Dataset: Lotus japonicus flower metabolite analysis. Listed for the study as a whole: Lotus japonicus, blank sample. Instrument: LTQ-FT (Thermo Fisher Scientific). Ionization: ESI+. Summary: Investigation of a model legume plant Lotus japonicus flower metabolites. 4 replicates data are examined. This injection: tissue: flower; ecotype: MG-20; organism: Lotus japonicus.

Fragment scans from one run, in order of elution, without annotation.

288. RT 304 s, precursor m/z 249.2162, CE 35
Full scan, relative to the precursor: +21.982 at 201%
ion at 115.121, 309
ion at 116.990, 109
ion at 133.018, 16
ion at 135.097, 13
ion at 173.037, 1000
ion at 174.020, 14
ion at 175.016, 64
ion at 191.221, 10
ion at 202.097, 45
ion at 203.108, 44
ion at 206.994, 47
ion at 208.091, 88
ion at 209.103, 15
ion at 230.984, 56

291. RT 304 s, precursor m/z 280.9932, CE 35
ion at 239.777, 1000
ion at 240.885, 15
ion at 257.040, 25
ion at 257.692, 43

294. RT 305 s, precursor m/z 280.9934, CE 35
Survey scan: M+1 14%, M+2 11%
ion at 239.835, 1000
ion at 240.949, 23
ion at 256.755, 11
ion at 257.480, 62

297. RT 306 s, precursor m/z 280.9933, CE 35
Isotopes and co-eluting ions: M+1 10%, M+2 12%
ion at 239.822, 1000
ion at 240.850, 16
ion at 256.786, 14
ion at 257.544, 67

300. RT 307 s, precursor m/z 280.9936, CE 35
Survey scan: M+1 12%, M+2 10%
ion at 239.814, 1000
ion at 240.763, 19
ion at 256.717, 15
ion at 257.646, 64

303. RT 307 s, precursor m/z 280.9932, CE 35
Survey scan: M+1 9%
ion at 239.789, 1000
ion at 256.978, 24
ion at 257.646, 50

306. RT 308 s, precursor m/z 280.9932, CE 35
ion at 239.822, 1000
ion at 240.984, 12
ion at 256.577, 13
ion at 257.552, 65

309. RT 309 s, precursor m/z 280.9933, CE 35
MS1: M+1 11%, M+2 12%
ion at 239.803, 1000
ion at 240.916, 20
ion at 256.988, 22
ion at 257.667, 45

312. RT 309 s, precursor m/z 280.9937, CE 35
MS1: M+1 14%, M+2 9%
ion at 239.806, 1000
ion at 240.898, 20
ion at 256.805, 22
ion at 257.626, 62

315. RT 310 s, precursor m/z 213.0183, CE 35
ion at 166.331, 125
ion at 166.972, 1000
ion at 171.768, 154
ion at 184.558, 10
ion at 191.592, 15

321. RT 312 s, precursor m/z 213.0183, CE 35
ion at 166.940, 1000
ion at 191.174, 17
ion at 192.248, 10

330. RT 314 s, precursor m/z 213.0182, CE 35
ion at 166.845, 1000
ion at 171.180, 23
ion at 171.931, 107
ion at 191.265, 21
ion at 199.969, 12

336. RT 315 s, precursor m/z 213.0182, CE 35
ion at 166.857, 1000
ion at 171.121, 21
ion at 171.873, 120
ion at 184.667, 12
ion at 191.266, 18
ion at 192.283, 12
ion at 200.438, 12

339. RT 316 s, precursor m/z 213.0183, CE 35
ion at 166.265, 62
ion at 166.935, 1000
ion at 171.324, 28
ion at 172.034, 102
ion at 184.432, 16
ion at 191.260, 21
ion at 192.404, 10

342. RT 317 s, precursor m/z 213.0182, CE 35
ion at 167.019, 1000
ion at 171.942, 107
ion at 191.128, 11

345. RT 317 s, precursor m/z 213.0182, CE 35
ion at 166.854, 1000
ion at 171.837, 135
ion at 184.671, 11
ion at 191.086, 16

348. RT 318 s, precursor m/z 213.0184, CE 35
ion at 166.855, 1000
ion at 171.185, 34
ion at 172.013, 101

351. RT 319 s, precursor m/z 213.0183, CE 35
ion at 166.825, 1000
ion at 171.214, 33
ion at 171.911, 100

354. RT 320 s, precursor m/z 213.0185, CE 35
ion at 166.849, 1000
ion at 171.217, 23
ion at 172.008, 111

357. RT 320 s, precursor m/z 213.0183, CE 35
ion at 166.824, 1000
ion at 171.186, 30
ion at 171.968, 112

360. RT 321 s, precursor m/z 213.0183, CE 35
ion at 166.845, 1000
ion at 171.763, 131
ion at 184.488, 12

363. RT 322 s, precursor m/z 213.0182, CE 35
ion at 166.833, 1000
ion at 171.162, 29
ion at 171.865, 96

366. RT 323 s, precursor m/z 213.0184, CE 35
ion at 166.844, 1000
ion at 171.951, 104

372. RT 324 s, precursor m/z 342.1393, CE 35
ion at 144.150, 20
ion at 162.041, 1000
ion at 163.139, 46
ion at 300.108, 17
ion at 301.079, 14
ion at 320.710, 16

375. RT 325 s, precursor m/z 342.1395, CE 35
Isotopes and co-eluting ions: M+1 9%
ion at 144.098, 26
ion at 162.075, 1000
ion at 163.151, 43
ion at 300.197, 12

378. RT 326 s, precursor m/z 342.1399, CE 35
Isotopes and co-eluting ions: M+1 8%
ion at 144.119, 25
ion at 162.039, 1000
ion at 163.174, 49
ion at 299.992, 10

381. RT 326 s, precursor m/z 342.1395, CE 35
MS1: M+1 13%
ion at 144.064, 25
ion at 162.056, 1000
ion at 163.057, 58
ion at 300.077, 11

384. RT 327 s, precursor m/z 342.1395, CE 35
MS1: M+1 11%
ion at 144.036, 27
ion at 162.102, 1000
ion at 163.201, 49
ion at 300.116, 12

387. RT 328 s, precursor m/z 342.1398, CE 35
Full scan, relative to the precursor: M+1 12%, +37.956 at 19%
ion at 144.155, 24
ion at 162.091, 1000
ion at 163.199, 56
ion at 300.009, 16

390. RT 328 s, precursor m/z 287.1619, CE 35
ion at 118.946, 31
ion at 122.970, 50
ion at 131.146, 27
ion at 187.007, 64
ion at 196.003, 40
ion at 213.240, 189
ion at 226.122, 27
ion at 227.194, 101
ion at 228.746, 65
ion at 229.879, 109
ion at 239.936, 107
ion at 242.124, 98
ion at 244.031, 1000
ion at 244.961, 427
ion at 246.863, 99
ion at 260.733, 38
ion at 265.265, 105
ion at 268.766, 209
ion at 269.996, 432
ion at 271.221, 45
ion at 275.157, 39
ion at 280.716, 87

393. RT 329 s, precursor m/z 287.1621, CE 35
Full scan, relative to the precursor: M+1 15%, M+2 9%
ion at 122.950, 247
ion at 147.087, 83
ion at 148.161, 112
ion at 157.174, 260
ion at 187.033, 55
ion at 224.018, 39
ion at 239.753, 162
ion at 241.218, 287
ion at 244.037, 1000
ion at 244.949, 341
ion at 267.086, 257
ion at 269.192, 166
ion at 270.077, 241
ion at 275.193, 89

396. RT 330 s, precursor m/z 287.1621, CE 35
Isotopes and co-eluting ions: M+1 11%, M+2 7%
ion at 123.085, 1000
ion at 160.121, 213
ion at 186.113, 347
ion at 187.226, 196
ion at 198.958, 153
ion at 207.072, 74
ion at 211.008, 169
ion at 213.121, 245
ion at 224.975, 149
ion at 241.215, 374
ion at 244.272, 702
ion at 245.140, 963
ion at 245.935, 98
ion at 252.284, 107

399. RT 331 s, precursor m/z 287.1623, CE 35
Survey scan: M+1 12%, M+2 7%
ion at 122.944, 1000
ion at 186.812, 165
ion at 202.870, 460
ion at 223.844, 183
ion at 227.007, 535
ion at 244.304, 329
ion at 247.136, 127

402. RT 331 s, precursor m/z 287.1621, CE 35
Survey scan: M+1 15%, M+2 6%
ion at 122.964, 1000
ion at 237.487, 434
ion at 245.813, 500
ion at 269.251, 274
ion at 270.504, 172

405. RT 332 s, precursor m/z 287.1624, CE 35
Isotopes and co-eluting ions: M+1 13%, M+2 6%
ion at 185.175, 833
ion at 223.908, 294
ion at 239.955, 485
ion at 245.115, 444
ion at 268.192, 1000
ion at 269.053, 405

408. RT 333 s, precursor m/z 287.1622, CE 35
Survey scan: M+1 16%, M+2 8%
ion at 95.068, 271
ion at 122.872, 1000
ion at 214.884, 275
ion at 231.000, 226
ion at 250.283, 239
ion at 250.956, 562

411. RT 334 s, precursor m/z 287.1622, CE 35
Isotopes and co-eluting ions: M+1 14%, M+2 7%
ion at 123.138, 1000
ion at 212.752, 121
ion at 214.168, 129
ion at 241.241, 365

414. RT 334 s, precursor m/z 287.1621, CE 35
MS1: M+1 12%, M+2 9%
ion at 122.949, 1000
ion at 185.082, 91
ion at 186.111, 468
ion at 195.939, 531
ion at 198.192, 199
ion at 199.190, 355
ion at 259.290, 352
ion at 269.199, 875

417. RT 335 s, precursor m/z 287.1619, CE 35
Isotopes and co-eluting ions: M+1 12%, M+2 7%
ion at 122.858, 620
ion at 185.210, 1000
ion at 186.213, 410
ion at 223.854, 825
ion at 269.228, 192

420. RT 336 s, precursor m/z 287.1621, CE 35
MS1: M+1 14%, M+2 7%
ion at 123.063, 817
ion at 125.911, 174
ion at 185.116, 1000
ion at 223.048, 103
ion at 242.249, 176
ion at 268.969, 95

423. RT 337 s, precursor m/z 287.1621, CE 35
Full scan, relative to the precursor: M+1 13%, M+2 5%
ion at 123.090, 994
ion at 168.965, 194
ion at 185.057, 1000
ion at 186.163, 166
ion at 197.215, 517
ion at 223.748, 79
ion at 241.177, 624
ion at 269.322, 317

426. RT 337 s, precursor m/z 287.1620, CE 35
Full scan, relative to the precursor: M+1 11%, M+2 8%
ion at 123.020, 1000
ion at 169.093, 235
ion at 179.973, 74
ion at 184.976, 516
ion at 196.901, 474
ion at 215.054, 70
ion at 223.941, 96

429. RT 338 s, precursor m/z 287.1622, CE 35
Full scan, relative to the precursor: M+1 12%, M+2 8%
ion at 123.026, 1000
ion at 124.127, 74
ion at 202.235, 22
ion at 212.933, 53
ion at 223.793, 123
ion at 228.192, 123
ion at 257.725, 75
ion at 269.102, 187

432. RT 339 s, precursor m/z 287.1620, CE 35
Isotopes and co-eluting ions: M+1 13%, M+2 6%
ion at 123.047, 1000
ion at 168.123, 210
ion at 186.154, 985
ion at 223.935, 658
ion at 239.943, 271
ion at 268.033, 513

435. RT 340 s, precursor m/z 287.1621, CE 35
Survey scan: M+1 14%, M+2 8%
ion at 123.023, 1000
ion at 124.065, 25
ion at 125.126, 40
ion at 186.169, 162
ion at 196.211, 41
ion at 201.998, 114
ion at 212.941, 57

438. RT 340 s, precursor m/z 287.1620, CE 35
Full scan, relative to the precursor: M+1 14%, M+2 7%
ion at 123.037, 1000
ion at 124.030, 165
ion at 185.065, 400
ion at 186.140, 277
ion at 223.241, 63
ion at 223.903, 99
ion at 240.191, 134
ion at 268.726, 189

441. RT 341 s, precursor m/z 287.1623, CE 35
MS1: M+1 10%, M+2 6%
ion at 122.955, 1000
ion at 123.875, 62
ion at 125.029, 86
ion at 185.161, 461
ion at 213.045, 602
ion at 214.961, 538
ion at 268.990, 386

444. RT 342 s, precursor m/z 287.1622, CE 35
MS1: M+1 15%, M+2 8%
ion at 123.036, 1000
ion at 185.131, 288
ion at 213.000, 779
ion at 223.772, 235
ion at 224.903, 254
ion at 269.186, 563

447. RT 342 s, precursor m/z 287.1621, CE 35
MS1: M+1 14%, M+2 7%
ion at 122.882, 274
ion at 125.149, 25
ion at 186.206, 112
ion at 212.945, 1000
ion at 223.275, 57
ion at 225.891, 34
ion at 240.062, 73
ion at 268.973, 216
ion at 270.256, 100

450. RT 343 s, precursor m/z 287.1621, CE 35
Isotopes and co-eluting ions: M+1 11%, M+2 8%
ion at 122.973, 103
ion at 185.118, 13
ion at 197.025, 26
ion at 212.921, 1000
ion at 223.876, 28
ion at 268.850, 32

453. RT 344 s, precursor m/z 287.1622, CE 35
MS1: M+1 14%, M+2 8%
ion at 122.996, 99
ion at 184.783, 11
ion at 200.814, 11
ion at 212.965, 1000
ion at 269.020, 125

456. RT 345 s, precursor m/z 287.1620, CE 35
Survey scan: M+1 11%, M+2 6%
ion at 116.961, 34
ion at 123.031, 93
ion at 203.005, 29
ion at 204.109, 11
ion at 212.912, 1000
ion at 214.821, 20
ion at 241.166, 12
ion at 268.968, 48

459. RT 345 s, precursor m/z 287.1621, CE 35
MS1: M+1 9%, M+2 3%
ion at 117.016, 33
ion at 188.931, 10
ion at 203.045, 40
ion at 212.999, 1000
ion at 214.921, 20
ion at 225.758, 10
ion at 239.844, 12
ion at 268.806, 85

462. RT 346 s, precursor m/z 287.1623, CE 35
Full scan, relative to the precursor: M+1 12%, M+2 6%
ion at 114.973, 36
ion at 117.077, 49
ion at 118.999, 22
ion at 123.032, 133
ion at 188.929, 12
ion at 200.121, 13
ion at 201.000, 65
ion at 212.923, 1000
ion at 223.992, 28
ion at 224.832, 34
ion at 239.860, 17
ion at 268.915, 136
ion at 270.094, 18

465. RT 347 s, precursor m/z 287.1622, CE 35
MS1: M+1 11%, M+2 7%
ion at 115.088, 32
ion at 116.923, 83
ion at 119.078, 34
ion at 123.076, 106
ion at 174.890, 13
ion at 200.942, 84
ion at 206.960, 42
ion at 210.909, 26
ion at 212.959, 1000
ion at 224.902, 52
ion at 240.984, 17
ion at 242.916, 19
ion at 268.856, 88

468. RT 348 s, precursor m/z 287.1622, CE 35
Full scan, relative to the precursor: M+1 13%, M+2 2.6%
ion at 116.870, 95
ion at 123.056, 240
ion at 176.868, 33
ion at 186.773, 32
ion at 200.854, 50
ion at 202.914, 29
ion at 206.850, 19
ion at 209.156, 31
ion at 212.971, 1000
ion at 215.084, 28
ion at 223.923, 53
ion at 224.768, 14
ion at 240.882, 29
ion at 243.135, 25
ion at 249.874, 22
ion at 268.882, 174
ion at 269.830, 12

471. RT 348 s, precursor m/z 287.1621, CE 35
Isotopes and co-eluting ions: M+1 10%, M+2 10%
ion at 106.936, 17
ion at 115.064, 126
ion at 116.904, 121
ion at 119.052, 35
ion at 123.042, 294
ion at 125.055, 17
ion at 174.914, 18
ion at 188.852, 63
ion at 200.913, 264
ion at 202.040, 24
ion at 202.912, 66
ion at 207.099, 13
ion at 209.950, 22
ion at 211.114, 44
ion at 212.892, 1000
ion at 214.914, 13
ion at 219.117, 28
ion at 224.994, 34
ion at 242.918, 48
ion at 247.850, 64
ion at 249.968, 70
ion at 268.783, 292

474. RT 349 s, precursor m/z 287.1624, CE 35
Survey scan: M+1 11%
ion at 112.921, 18
ion at 114.944, 115
ion at 116.999, 352
ion at 122.907, 370
ion at 124.875, 64
ion at 129.022, 19
ion at 189.029, 78
ion at 189.972, 27
ion at 200.930, 23
ion at 201.986, 22
ion at 203.088, 246
ion at 207.166, 238
ion at 209.043, 73
ion at 210.974, 216
ion at 212.183, 193
ion at 212.913, 1000
ion at 213.910, 34
ion at 240.774, 68
ion at 247.981, 385
ion at 249.852, 688
ion at 251.120, 399
ion at 268.809, 454

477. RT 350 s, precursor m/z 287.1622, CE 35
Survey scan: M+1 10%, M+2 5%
ion at 117.008, 91
ion at 119.033, 58
ion at 123.073, 699
ion at 125.096, 89
ion at 188.950, 89
ion at 200.777, 90
ion at 203.090, 55
ion at 204.027, 32
ion at 209.199, 80
ion at 210.217, 126
ion at 211.139, 269
ion at 212.857, 348
ion at 214.957, 128
ion at 215.981, 31
ion at 223.781, 36
ion at 248.018, 479
ion at 249.010, 35
ion at 249.927, 297
ion at 251.105, 1000
ion at 252.080, 102
ion at 269.028, 200
ion at 270.141, 39

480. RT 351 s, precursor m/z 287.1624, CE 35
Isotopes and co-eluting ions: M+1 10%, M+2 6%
ion at 111.000, 17
ion at 117.026, 110
ion at 122.950, 65
ion at 156.076, 18
ion at 182.119, 23
ion at 184.901, 14
ion at 188.953, 40
ion at 202.912, 44
ion at 209.086, 140
ion at 210.006, 265
ion at 211.071, 495
ion at 211.889, 39
ion at 212.945, 331
ion at 225.239, 31
ion at 228.129, 11
ion at 242.967, 31
ion at 247.957, 309
ion at 248.788, 18
ion at 250.007, 444
ion at 251.156, 1000
ion at 252.103, 77
ion at 268.948, 247
